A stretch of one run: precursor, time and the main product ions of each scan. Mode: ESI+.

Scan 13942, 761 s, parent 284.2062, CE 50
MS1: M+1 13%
strong (>30%): 51.1206 128.1867 182.3848 196.2808 228.4207

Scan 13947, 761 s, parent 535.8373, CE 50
strong (>30%): 60.5957 65.5452 65.8396 73.5874 84.7214 145.6159 474.4597

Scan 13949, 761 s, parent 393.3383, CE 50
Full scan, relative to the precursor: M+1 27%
strong (>30%): 322.2533
medium (5-30%): 54.9002 123.0309 134.0621 171.1331 251.1667 257.0846

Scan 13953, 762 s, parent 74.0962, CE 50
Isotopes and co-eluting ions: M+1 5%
strong (>30%): 74.0963
medium (5-30%): 46.0650

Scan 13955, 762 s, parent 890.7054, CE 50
strong (>30%): 524.2469 654.3478 725.9336 767.4487

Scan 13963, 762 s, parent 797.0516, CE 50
strong (>30%): 422.6794

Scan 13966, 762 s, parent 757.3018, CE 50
strong (>30%): 81.9051 84.0807 86.0964 110.0713 134.8895 142.8897 249.9811 278.9518 499.0674 546.4675 576.3605

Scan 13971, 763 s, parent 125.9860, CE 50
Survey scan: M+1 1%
strong (>30%): 84.9600 89.9924 108.0444

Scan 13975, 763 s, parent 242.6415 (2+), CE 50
strong (>30%): 54.0353 58.5486 58.9040 62.5675 67.9870 77.6966 84.0810 88.6159 90.1518 95.3679 156.7511 341.5918 352.1807

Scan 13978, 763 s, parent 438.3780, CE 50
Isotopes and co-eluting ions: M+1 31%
strong (>30%): 190.2107 208.2415 217.8103 357.3476

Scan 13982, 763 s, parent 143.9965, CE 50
strong (>30%): 72.0803
medium (5-30%): 53.1890 63.5275 86.6747

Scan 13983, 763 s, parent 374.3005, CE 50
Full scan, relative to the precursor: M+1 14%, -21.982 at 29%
strong (>30%): 50.0501 54.9844 79.8965 85.0272 108.0188 112.0183 136.9244 143.8428 145.0695 149.0515 180.9349 182.9884 190.8285 232.8434 238.9360 288.3179 309.9091 310.2492 325.2918 328.8885 332.6693 368.8850

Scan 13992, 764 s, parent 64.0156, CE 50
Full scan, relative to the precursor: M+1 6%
strong (>30%): 43.4326 58.3902

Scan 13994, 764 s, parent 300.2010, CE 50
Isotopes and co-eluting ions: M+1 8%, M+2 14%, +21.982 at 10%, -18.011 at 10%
strong (>30%): 67.0861 127.1152 176.4370 176.6119 223.8362

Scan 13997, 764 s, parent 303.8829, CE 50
strong (>30%): 91.0541
medium (5-30%): 58.0651 208.8831 212.2371

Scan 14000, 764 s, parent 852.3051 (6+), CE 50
strong (>30%): 668.0710 1014.2477 1220.1354 4691.8213

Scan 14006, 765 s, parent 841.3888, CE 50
strong (>30%): 548.2452 838.9894

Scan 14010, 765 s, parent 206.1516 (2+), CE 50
strong (>30%): 58.0652 81.6132 97.8997 206.1516 304.8126 363.2726

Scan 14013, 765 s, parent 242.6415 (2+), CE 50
strong (>30%): 70.1950 71.8262 74.7992 80.7589 81.6513 82.0851 84.0443 84.0808 112.3498 117.7279 157.4905

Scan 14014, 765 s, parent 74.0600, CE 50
strong (>30%): 46.0650
weak (<5%): 74.0599

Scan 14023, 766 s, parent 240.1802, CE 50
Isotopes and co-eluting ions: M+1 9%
strong (>30%): 52.9249 53.9823 63.0010 81.9182 81.9249 85.8999 88.9198 97.9747 101.0892 115.9203 126.8413 138.0454 138.1771 163.9135 176.8205 189.8583 192.1512 193.7746 196.2409 211.9623 220.7760 224.9733

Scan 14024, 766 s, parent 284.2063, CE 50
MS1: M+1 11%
strong (>30%): 50.3761 52.1208 64.5538 65.0055 66.2970 135.2565

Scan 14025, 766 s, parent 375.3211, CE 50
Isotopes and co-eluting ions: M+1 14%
strong (>30%): 75.3428 118.7806 164.8591 166.5591 170.0592 172.4301 188.2662

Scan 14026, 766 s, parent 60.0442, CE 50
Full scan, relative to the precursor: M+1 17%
strong (>30%): 43.0178 60.0443

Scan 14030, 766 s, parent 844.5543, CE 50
strong (>30%): 110.0715 495.9202 578.7707 629.6252

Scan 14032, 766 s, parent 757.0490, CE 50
strong (>30%): 592.2968 593.4185 734.8333

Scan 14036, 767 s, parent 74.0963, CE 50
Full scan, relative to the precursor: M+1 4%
strong (>30%): 74.0964
medium (5-30%): 46.0651

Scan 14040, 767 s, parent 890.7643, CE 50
strong (>30%): 410.2065 459.1431 578.2272 586.3380 654.3630 767.4310 808.4540 819.0826

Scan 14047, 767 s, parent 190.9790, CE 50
strong (>30%): 47.7213 50.3071 84.3169 100.4371 102.6131 105.9636

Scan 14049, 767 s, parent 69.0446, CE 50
strong (>30%): 69.0447

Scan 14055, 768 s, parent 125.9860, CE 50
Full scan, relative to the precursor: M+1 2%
strong (>30%): 61.9642 98.8544 108.0448

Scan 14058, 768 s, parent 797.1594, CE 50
strong (>30%): 412.9905 429.2064 442.7936 480.2357 482.1518 485.6024 587.3530 608.3338 667.7858 712.6642 766.4171

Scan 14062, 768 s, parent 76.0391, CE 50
strong (>30%): 46.7748 49.7920 52.1820 76.0394

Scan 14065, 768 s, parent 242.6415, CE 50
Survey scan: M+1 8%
strong (>30%): 64.0544 84.0810 107.1164 113.0877 173.9349

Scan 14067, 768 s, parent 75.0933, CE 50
strong (>30%): 45.7940 46.0650 47.0683 62.5522
medium (5-30%): 63.9946

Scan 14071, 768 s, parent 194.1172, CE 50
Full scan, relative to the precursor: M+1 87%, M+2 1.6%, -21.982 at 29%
strong (>30%): 135.0441 194.1173
medium (5-30%): 58.0651 107.0494

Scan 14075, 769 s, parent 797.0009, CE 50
strong (>30%): 3735.2642 3746.0344 4377.4912

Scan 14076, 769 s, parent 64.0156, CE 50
strong (>30%): 46.5105 50.5513 57.6648

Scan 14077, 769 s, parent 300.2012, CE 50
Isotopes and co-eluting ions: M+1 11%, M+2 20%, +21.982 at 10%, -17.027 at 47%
strong (>30%): 54.2600 60.2396 61.9532 74.6665 265.8951 272.2058

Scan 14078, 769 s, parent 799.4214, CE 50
strong (>30%): 84.0810 86.0961 95.0606 110.0714 120.0809 136.1311 264.0778 286.7185 399.1404 587.0125 615.4631

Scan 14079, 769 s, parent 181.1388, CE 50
strong (>30%): 56.9099 60.5508 61.0589 74.0784 76.4570

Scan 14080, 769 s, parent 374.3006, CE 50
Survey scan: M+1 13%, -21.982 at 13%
strong (>30%): 58.6772 94.5900 96.3734 217.2303 228.4188

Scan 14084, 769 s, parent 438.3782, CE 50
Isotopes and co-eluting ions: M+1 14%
strong (>30%): 59.9900 80.9283 83.9307 99.9163 154.9671 224.0480 394.6920 403.2909 422.6566

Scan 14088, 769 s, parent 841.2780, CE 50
strong (>30%): 767.4197 776.9394

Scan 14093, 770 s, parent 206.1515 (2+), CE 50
strong (>30%): 58.0651 144.8911 179.3314 206.1522 393.6927
medium (5-30%): 53.7573 61.1729 77.2210 117.5889 179.9134 402.1379

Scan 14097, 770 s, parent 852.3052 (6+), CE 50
strong (>30%): 1016.2042 1497.1561 3270.7031

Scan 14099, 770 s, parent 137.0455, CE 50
strong (>30%): 137.0458
medium (5-30%): 106.4636

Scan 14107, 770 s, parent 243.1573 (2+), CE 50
strong (>30%): 51.8433 55.1859 60.0731 67.1085 70.0650 81.3721 84.0445 84.0810 102.5360 152.9420 180.1832 217.4565 235.4008

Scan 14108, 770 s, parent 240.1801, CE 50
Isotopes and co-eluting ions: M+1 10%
strong (>30%): 52.8199 71.6456 137.6794

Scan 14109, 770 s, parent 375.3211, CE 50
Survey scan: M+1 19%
strong (>30%): 57.8059 62.7480 68.8120 79.7167 103.1612 194.8327 202.1331

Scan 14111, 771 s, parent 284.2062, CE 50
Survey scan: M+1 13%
strong (>30%): 59.7945 67.2350 83.4317 85.3879 94.8343 126.0354 221.2481

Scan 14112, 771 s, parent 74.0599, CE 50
strong (>30%): 46.0651
weak (<5%): 74.0599

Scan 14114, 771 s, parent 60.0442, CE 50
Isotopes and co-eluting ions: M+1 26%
strong (>30%): 43.0178 60.0443

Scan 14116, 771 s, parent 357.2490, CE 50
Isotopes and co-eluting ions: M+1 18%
strong (>30%): 52.1015 67.1825 70.4120 73.5805 94.5311 357.2517

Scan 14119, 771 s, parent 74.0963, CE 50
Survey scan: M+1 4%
strong (>30%): 74.0964
medium (5-30%): 46.0651

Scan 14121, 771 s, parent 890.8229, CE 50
strong (>30%): 409.2862 423.4347 654.3492 767.4497

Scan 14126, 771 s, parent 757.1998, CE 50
strong (>30%): 84.0807 86.0967 110.0715 120.0813
medium (5-30%): 571.7335

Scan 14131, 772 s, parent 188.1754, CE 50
strong (>30%): 47.6284 60.5662 69.0772 77.2155 91.6981 167.7411 177.3546

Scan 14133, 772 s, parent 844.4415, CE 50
strong (>30%): 550.8973

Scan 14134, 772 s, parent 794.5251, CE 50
strong (>30%): 83.7888 136.3753 224.1909 498.7887

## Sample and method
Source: Homo sapiens (uninfected)
Mass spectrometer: Thermo Orbitrap Exploris 240
Time: 8 h
Material: red blood cells
Health: uninfected
Treatment: vehicle (DMSO)
Run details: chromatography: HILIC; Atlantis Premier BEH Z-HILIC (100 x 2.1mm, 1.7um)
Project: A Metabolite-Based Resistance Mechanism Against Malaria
